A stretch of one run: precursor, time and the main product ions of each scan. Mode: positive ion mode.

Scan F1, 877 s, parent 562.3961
(88.1136,193)|(102.1319,13)|
(413.2599,22)|(482.4031,14)|
(562.4021,999)

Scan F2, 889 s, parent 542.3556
(88.1131,64)|(222.9912,72)|
(225.0058,402)|(235.0262,185)|
(253.0400,125)|(477.2848,110)|
(495.3009,99)|(507.3337,999)|
(524.3709,83)|(525.3480,236)

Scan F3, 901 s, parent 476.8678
(88.1124,999)

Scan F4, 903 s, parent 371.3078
(59.0636,941)|(88.1135,999)|
(101.0603,214)|(102.1301,366)|
(111.0435,191)|(129.0550,556)|
(259.1906,257)|(266.9965,278)|
(294.2096,219)|(311.1261,263)

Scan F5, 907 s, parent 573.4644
(59.0635,184)|(88.1127,13)|
(413.2647,41)|(414.2710,38)|
(415.2741,64)|(453.1779,64)|
(513.2187,19)|(513.2355,52)|
(556.4362,20)|(573.4656,999)

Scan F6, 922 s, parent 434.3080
(88.1127,628)|(102.1294,151)|
(286.8878,90)|(296.9160,134)|
(356.9356,382)|(373.9646,241)|
(374.0019,126)|(399.3230,124)|
(417.3412,89)|(434.3138,999)

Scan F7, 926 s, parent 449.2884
(59.0632,999)|(102.1274,27)|
(388.9669,29)|(405.0241,23)|
(449.2888,981)

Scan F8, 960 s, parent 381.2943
(88.1134,115)|(102.1287,150)|
(103.1334,54)|(260.9591,261)|
(280.0951,98)|(280.1967,48)|
(320.9486,138)|(320.9958,56)|
(362.9908,40)|(381.2978,999)

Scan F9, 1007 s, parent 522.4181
(86.0973,23)|(88.1136,49)|
(132.1386,999)|(163.0610,26)|
(325.1097,51)|(372.9709,45)|
(435.2643,25)|(437.2830,27)|
(505.1853,23)|(522.4200,132)

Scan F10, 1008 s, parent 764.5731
(88.1145,6)|(102.1281,102)|
(184.0759,6)|(253.2570,7)|
(413.2661,7)|(575.5086,5)|
(579.5337,250)|(623.5135,11)|
(663.4527,7)|(764.5728,999)

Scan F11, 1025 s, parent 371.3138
(59.0632,999)|(88.1134,872)|
(101.0626,243)|(102.1291,375)|
(111.0450,254)|(129.0546,728)|
(267.0025,243)|(268.2640,274)|
(284.1974,235)|(355.0651,175)

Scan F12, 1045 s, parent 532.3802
(55.0210,21)|(88.1140,21)|
(115.0226,35)|(143.0166,246)|
(277.2160,21)|(329.2151,340)|
(347.2210,35)|(515.3549,105)|
(515.4130,999)|(532.3850,391)

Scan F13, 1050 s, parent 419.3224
(71.0881,95)|(88.1133,187)|
(127.1471,89)|(149.0235,653)|
(257.0023,130)|(275.1620,126)|
(298.9479,126)|(314.9669,124)|
(358.9553,165)|(419.3162,999)

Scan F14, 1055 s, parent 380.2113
(88.1136,138)|(102.1289,999)|
(201.0475,119)|(251.0484,79)|
(259.9405,558)|(279.0940,790)|
(285.9458,80)|(319.8839,150)|
(319.9976,142)|(338.9709,92)

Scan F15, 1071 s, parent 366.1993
(88.1137,359)|(201.0452,154)|
(279.0936,999)|(286.8956,44)|
(296.9149,88)|(314.9195,84)|
(331.9519,74)|(348.9686,42)|
(348.9942,40)|(366.2017,369)

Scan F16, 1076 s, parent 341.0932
(158.9017,154)|(218.9179,56)|
(218.9622,75)|(229.0433,58)|
(236.9758,86)|(254.8519,51)|
(280.9309,53)|(296.9649,44)|
(322.8958,49)|(341.0930,999)

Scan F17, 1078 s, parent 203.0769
(59.0610,37)|(82.9996,999)|
(101.0094,612)|(119.0176,69)|
(125.0317,34)|(143.0184,112)|
(143.0550,779)|(161.0944,77)|
(185.0876,41)|(186.1110,93)

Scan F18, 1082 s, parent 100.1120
(53.0415,36)|(55.0577,976)|
(83.0876,761)|(100.1141,999)

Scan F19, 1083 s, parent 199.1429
(98.9725,772)|(115.0514,222)|
(116.9494,215)|(140.0045,120)|
(157.0968,252)|(157.9737,988)|
(180.9771,148)|(181.0297,119)|
(181.1144,102)|(199.1434,999)

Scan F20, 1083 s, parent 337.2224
(98.9754,52)|(214.9557,38)|
(216.9489,999)|(254.1449,47)|
(254.1733,37)|(256.9627,127)|
(258.9496,48)|(277.0047,80)|
(279.0891,70)|(318.9411,43)

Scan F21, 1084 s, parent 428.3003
(88.1145,558)|(100.1123,175)|
(102.1293,402)|(165.0918,165)|
(271.1510,255)|(299.1541,85)|
(383.3347,59)|(411.1805,138)|
(411.2512,61)|(428.3021,999)

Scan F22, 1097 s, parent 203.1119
(82.9994,999)|(101.0093,796)|
(101.9476,29)|(102.0917,37)|
(111.0046,44)|(125.0222,47)|
(143.0192,276)|(143.0554,957)|
(161.0706,87)|(203.1133,366)

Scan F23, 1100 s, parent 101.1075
(54.0447,7)|(55.0592,80)|
(56.0602,89)|(59.0638,301)|
(82.9999,36)|(83.0873,19)|
(84.0913,142)|(85.0757,12)|
(101.1095,999)

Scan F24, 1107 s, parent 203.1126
(82.9996,999)|(101.0091,955)|
(101.9711,79)|(111.0028,75)|
(143.0195,286)|(143.0555,984)|
(161.0672,99)|(161.9671,84)|
(185.0789,73)|(203.1111,313)

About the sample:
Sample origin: Mus musculus
Run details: genotype: db/db; health: diabetic; material: plasma; enos background: +/+
Title: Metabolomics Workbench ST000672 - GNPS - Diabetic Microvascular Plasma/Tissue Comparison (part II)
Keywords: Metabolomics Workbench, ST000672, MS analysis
